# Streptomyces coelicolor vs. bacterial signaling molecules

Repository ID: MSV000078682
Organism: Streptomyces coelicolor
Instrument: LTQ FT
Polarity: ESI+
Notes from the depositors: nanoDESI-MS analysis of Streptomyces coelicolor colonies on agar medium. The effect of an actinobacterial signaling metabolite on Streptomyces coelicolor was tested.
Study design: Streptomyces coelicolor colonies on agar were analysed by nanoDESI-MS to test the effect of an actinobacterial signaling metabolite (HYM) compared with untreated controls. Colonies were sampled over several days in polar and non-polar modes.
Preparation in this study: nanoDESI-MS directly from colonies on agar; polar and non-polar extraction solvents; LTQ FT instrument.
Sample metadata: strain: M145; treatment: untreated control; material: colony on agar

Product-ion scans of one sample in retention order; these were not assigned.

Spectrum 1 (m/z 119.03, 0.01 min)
# +++ (> 33 %)
71.81
# ++ (8–33 %)
57.85,58.75,72.80
# + (≤ 8 %)
100.04

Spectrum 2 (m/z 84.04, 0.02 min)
# +++ (> 33 %)
71.69,72.31,80.86
# ++ (8–33 %)
56.95,62.75,72.92,74.85,75.41,80.14,84.01
# + (≤ 8 %)
54.91,55.89,58.95,79.04

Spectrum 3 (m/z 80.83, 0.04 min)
# +++ (> 33 %)
69.71,78.87
# ++ (8–33 %)
60.80

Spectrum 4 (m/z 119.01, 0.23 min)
# +++ (> 33 %)
71.86
# ++ (8–33 %)
57.82,58.77
# + (≤ 8 %)
72.91,100.04,106.79

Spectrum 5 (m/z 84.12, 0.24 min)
# +++ (> 33 %)
62.84,71.68,80.78
# ++ (8–33 %)
72.42,74.74
# + (≤ 8 %)
64.37,75.45,78.86,81.40,83.96

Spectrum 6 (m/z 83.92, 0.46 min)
# +++ (> 33 %)
71.76,72.32,74.83,80.86
# ++ (8–33 %)
54.87,62.79,63.36,71.25,75.49,80.34,81.40,83.76
# + (≤ 8 %)
55.91,72.98,74.28

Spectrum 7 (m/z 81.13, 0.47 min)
# +++ (> 33 %)
69.87,78.69
# ++ (8–33 %)
60.80

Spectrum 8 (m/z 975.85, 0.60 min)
# +++ (> 33 %)
525.33,795.26,930.79,953.26,956.39,956.97,957.83,959.53
# ++ (8–33 %)
771.31,794.38,831.32,832.36,862.82,865.82,871.12,876.35,880.16,885.16,892.08,893.77,900.82,901.47,902.26,909.89,911.89,913.88,928.55,958.67

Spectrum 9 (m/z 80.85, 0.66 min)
# +++ (> 33 %)
60.77,69.80,78.69

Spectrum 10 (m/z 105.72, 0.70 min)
# +++ (> 33 %)
59.81,86.81,87.81
# ++ (8–33 %)
92.74,93.48
# + (≤ 8 %)
56.93,58.76,63.93,84.13,84.87,91.80,94.41,96.57,103.29

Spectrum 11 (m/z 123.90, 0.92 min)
# +++ (> 33 %)
80.87,81.82,94.87,102.59,111.32,111.85
# ++ (8–33 %)
56.92,69.99,82.90,95.82,100.78,104.86,105.82,106.84,109.35,112.39,113.89,114.42,118.29
# + (≤ 8 %)
66.90,71.96,73.86,78.97,79.91,96.91,99.79,103.51,113.29

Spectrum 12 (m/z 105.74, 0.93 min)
# +++ (> 33 %)
59.81,86.77
# ++ (8–33 %)
87.92,93.39
# + (≤ 8 %)
60.78,84.28,94.15,96.97

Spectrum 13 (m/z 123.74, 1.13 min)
# +++ (> 33 %)
80.88,81.82,94.91,111.24,111.95,113.58
# ++ (8–33 %)
56.87,66.85,69.90,78.94,82.78,96.01,99.74,100.86,102.08,104.72,105.76,106.79,109.29,114.32,118.29
# + (≤ 8 %)
73.82,80.01,102.93,114.98,117.64,120.11,123.83

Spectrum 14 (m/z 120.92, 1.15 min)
# +++ (> 33 %)
73.84,101.85
# ++ (8–33 %)
102.80
# + (≤ 8 %)
58.80,71.96,74.81,92.90,108.25

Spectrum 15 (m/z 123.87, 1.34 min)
# +++ (> 33 %)
80.88,81.83,94.86,111.60,113.99
# ++ (8–33 %)
56.72,66.89,82.85,96.00,100.02,100.96,102.45,104.76,105.87,107.01,109.39,112.32,113.30,114.55
# + (≤ 8 %)
69.87,71.92,74.00,78.89,80.00,101.84,103.15,110.64,118.15

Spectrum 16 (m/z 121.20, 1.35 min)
# +++ (> 33 %)
73.84,101.87
# ++ (8–33 %)
92.88,102.83,103.80
# + (≤ 8 %)
57.94,58.86,71.98,74.99,93.98,104.85,108.53,109.87

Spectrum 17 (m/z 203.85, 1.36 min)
# +++ (> 33 %)
73.77,142.98,174.97,184.98,185.99
# ++ (8–33 %)
69.90,74.97,100.06,112.77,113.93,128.96,129.91,134.98,144.03,146.97,156.98,162.09,173.07,175.99,186.86,191.92,193.43,194.93
# + (≤ 8 %)
70.84,132.16,135.96,183.19,195.46

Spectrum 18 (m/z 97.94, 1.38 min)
# +++ (> 33 %)
74.92,81.86
# ++ (8–33 %)
70.89,80.94
# + (≤ 8 %)
54.82

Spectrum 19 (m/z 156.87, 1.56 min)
# +++ (> 33 %)
111.84
# ++ (8–33 %)
73.86,109.90
# + (≤ 8 %)
70.80,96.78,110.92,112.89,129.79,138.91

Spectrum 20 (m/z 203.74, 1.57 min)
# +++ (> 33 %)
73.82,142.92,184.97,185.94
# ++ (8–33 %)
70.01,134.84,135.96,144.13,147.08,157.05,157.92,175.05,182.97,187.08,191.87,194.48
# + (≤ 8 %)
75.02,97.99,112.95,115.04,120.04,128.93,158.90,170.46,172.96,175.90,191.18,195.60

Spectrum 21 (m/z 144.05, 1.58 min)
# +++ (> 33 %)
96.80
# ++ (8–33 %)
100.93,101.82,122.50,124.86,131.34,132.14
# + (≤ 8 %)
97.93,103.71,119.88,123.29,125.88,133.91,134.47

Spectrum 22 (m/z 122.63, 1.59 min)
# +++ (> 33 %)
113.35
# ++ (8–33 %)
113.92,114.44
# + (≤ 8 %)
54.87,85.05,90.96,94.98,96.94,99.07,99.96,101.85,104.45,110.78,112.09,120.43

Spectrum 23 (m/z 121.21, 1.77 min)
# +++ (> 33 %)
73.80,101.84
# ++ (8–33 %)
58.86,92.86,93.99,102.81,103.77
# + (≤ 8 %)
57.82,59.95,71.87,74.91,78.95,91.80,100.73,104.89,107.12,108.36,109.85,112.43

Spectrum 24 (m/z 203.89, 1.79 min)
# +++ (> 33 %)
73.78,142.99,184.99,186.02
# ++ (8–33 %)
75.02,113.92,118.07,128.89,129.78,134.82,136.04,145.03,157.14,158.04,161.98,164.91,174.08,174.95,182.31,183.69,187.04,191.90,194.33
# + (≤ 8 %)
69.88,116.20,118.89,159.08,181.21

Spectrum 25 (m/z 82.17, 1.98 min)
# +++ (> 33 %)
60.96,69.96,78.84

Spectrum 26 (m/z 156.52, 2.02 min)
# +++ (> 33 %)
111.86
# ++ (8–33 %)
73.99,109.93
# + (≤ 8 %)
96.75,110.95,112.90,129.83,137.94,138.91

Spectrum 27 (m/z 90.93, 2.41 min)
# +++ (> 33 %)
61.85,71.94
# ++ (8–33 %)
78.95

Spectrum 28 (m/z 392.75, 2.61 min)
# +++ (> 33 %)
252.04,295.13,377.19,378.20
# ++ (8–33 %)
160.95,175.03,230.15,238.09,239.04,253.07,280.14,281.12,292.16,296.16,306.10,320.19,360.26,375.28
# + (≤ 8 %)
226.03,240.08,264.06,278.07,293.12,294.13,334.13,361.14,376.34,379.39

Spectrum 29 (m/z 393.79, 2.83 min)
# +++ (> 33 %)
252.14,295.20,377.22
# ++ (8–33 %)
161.05,175.00,230.12,238.08,239.09,253.10,281.13,296.18,306.21,320.18,334.22,360.28,375.31,378.23,379.31
# + (≤ 8 %)
240.09,254.14,266.08,278.17,280.13,292.14,293.16,294.14,361.32,376.24

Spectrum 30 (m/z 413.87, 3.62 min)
# +++ (> 33 %)
395.27,396.20
# ++ (8–33 %)
207.04,223.02,245.90,301.08,353.11,385.39,396.95,398.42
# + (≤ 8 %)
188.18,202.18,203.27,230.27,293.09,316.32,367.32,368.09,378.14,382.09,386.09

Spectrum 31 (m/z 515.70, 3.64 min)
# +++ (> 33 %)
317.29,496.17,497.11,498.11
# ++ (8–33 %)
275.09,291.37,368.19,385.15,386.23,397.32,398.09,424.62,441.44,453.19,469.24,470.26,471.54,484.50,499.06,505.34
# + (≤ 8 %)
404.12,442.33,455.19,456.71,472.32,486.29,506.05,506.96

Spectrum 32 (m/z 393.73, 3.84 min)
# +++ (> 33 %)
252.07,295.09,377.24
# ++ (8–33 %)
160.96,174.97,230.09,238.10,239.04,253.10,280.16,281.12,292.13,294.18,296.17,306.19,320.17,334.20,360.26,375.28,378.27,379.28
# + (≤ 8 %)
159.97,240.06,254.14,293.13,309.29,348.19,376.30

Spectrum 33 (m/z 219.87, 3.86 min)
# +++ (> 33 %)
101.81,117.97,119.05,175.89,201.04,202.01,202.82
# ++ (8–33 %)
85.94,90.00,126.23,132.38,133.01,137.87,149.01,149.79,152.02,158.73,159.76,173.00,177.06,183.14,187.13,187.69,190.06,191.22,199.18,207.08,207.80

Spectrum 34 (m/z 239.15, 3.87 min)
# +++ (> 33 %)
91.84,171.09,209.88,210.97,212.14,221.97,222.91,224.06,225.05
# ++ (8–33 %)
92.85,118.97,146.04,146.96,161.00,172.17,192.99,195.13,196.04,220.05,221.04
# + (≤ 8 %)
134.88,162.15,178.00,183.06,194.15,196.92,198.05,208.06

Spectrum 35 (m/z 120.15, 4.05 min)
# +++ (> 33 %)
57.82,58.81,59.84,71.85,72.86,73.80,101.84
# ++ (8–33 %)
107.76
# + (≤ 8 %)
92.75,98.54,100.94,102.87,108.99

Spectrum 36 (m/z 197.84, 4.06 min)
# +++ (> 33 %)
154.00,179.93,180.98
# ++ (8–33 %)
137.88,154.92,168.95,178.96
# + (≤ 8 %)
71.91,80.89,94.85,96.85,108.89,127.03,136.90,142.16,152.01,152.92,162.97,169.85,185.37,188.10,188.86

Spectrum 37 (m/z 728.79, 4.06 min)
# +++ (> 33 %)
319.20,401.29,411.21,529.39,611.41
# ++ (8–33 %)
303.23,385.19,409.28,527.46,609.40,610.47
# + (≤ 8 %)
283.19,301.22,320.29,335.32,383.26,386.19,402.36,410.31,425.20,484.25,519.37,526.91,528.36,543.43,709.48,710.41,711.36

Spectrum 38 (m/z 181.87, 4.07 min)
# +++ (> 33 %)
118.88,164.91
# ++ (8–33 %)
135.98,136.87
# + (≤ 8 %)
96.81,119.87,163.96

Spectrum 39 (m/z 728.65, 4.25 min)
# +++ (> 33 %)
303.21,319.20,385.22,401.19,409.21,527.44,609.40
# ++ (8–33 %)
410.21,528.60,543.52,610.47,709.37,710.24,711.24
# + (≤ 8 %)
320.30,383.24,411.48,425.29,503.29,519.40,611.47,617.32,627.02,629.09,643.68,653.80,654.45,684.41

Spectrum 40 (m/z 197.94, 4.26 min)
# +++ (> 33 %)
153.99,179.91,180.97
# ++ (8–33 %)
137.95,154.79,162.85,168.95,179.00
# + (≤ 8 %)
95.00,112.82,122.96,136.78,145.11,151.17,151.96,152.83,167.85,169.89,188.77,189.79

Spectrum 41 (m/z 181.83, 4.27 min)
# +++ (> 33 %)
118.89,164.89
# ++ (8–33 %)
135.98
# + (≤ 8 %)
96.89,119.92,136.89,160.41,162.96,163.99,172.90

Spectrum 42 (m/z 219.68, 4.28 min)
# +++ (> 33 %)
118.89,173.02,176.05,201.04,202.10
# ++ (8–33 %)
101.91,116.98,117.89,132.97,150.90,151.68,159.01,178.04,202.99,210.25
# + (≤ 8 %)
89.87,102.80,122.71,129.83,147.91,148.92,157.19,160.18,161.10,177.11,189.41,199.03,212.44

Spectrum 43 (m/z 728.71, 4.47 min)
# +++ (> 33 %)
319.24,401.23,409.27,527.39,609.42
# ++ (8–33 %)
303.27,385.23,410.28,411.19,519.38,528.43,529.50,610.45,611.39,709.47,710.54
# + (≤ 8 %)
283.21,320.21,484.40,509.29,543.37,544.14,567.10,608.84,673.60,685.01,693.33,699.13

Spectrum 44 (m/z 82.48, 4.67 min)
# +++ (> 33 %)
69.77,78.67
# ++ (8–33 %)
60.78
# + (≤ 8 %)
54.98,70.39,70.95,79.34,79.84

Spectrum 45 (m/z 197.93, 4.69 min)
# +++ (> 33 %)
153.98,179.90,180.91
# ++ (8–33 %)
137.98,169.07,178.98
# + (≤ 8 %)
71.83,80.92,94.98,151.97,152.94,155.07,162.83,168.06,169.91

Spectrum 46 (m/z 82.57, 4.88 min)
# +++ (> 33 %)
60.80,69.79,78.76
# ++ (8–33 %)
70.39
# + (≤ 8 %)
54.96,61.30,79.31

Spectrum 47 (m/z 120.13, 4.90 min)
# +++ (> 33 %)
72.85,73.82,101.83
# ++ (8–33 %)
58.80,59.80,71.86
# + (≤ 8 %)
57.79,92.88,102.80,107.70

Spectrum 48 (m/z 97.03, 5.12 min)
# +++ (> 33 %)
55.93,80.83,85.35,85.99
# ++ (8–33 %)
54.90,56.77,67.83,73.96,75.08,77.47,78.78,93.81,94.42,94.96
# + (≤ 8 %)
70.00,81.86,82.95,91.87

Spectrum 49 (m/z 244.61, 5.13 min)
# +++ (> 33 %)
226.06,227.03
# ++ (8–33 %)
119.91,146.99,155.86,181.02,185.00,200.01,217.00,228.11,235.22
# + (≤ 8 %)
111.86,128.93,129.99,131.91,147.91,171.04,184.04,187.20,198.17,199.04,202.09,203.04,208.89,210.07,214.12,215.01,216.17

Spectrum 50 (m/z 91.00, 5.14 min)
# +++ (> 33 %)
61.47,62.03,71.83
# ++ (8–33 %)
58.89,62.95,69.92,72.89,78.07,78.92
# + (≤ 8 %)
57.98,81.79,86.99

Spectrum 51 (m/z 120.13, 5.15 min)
# +++ (> 33 %)
58.83,72.85,73.85,101.88
# ++ (8–33 %)
57.87,59.97,71.81,107.73
# + (≤ 8 %)
93.00,98.84,102.87,116.82
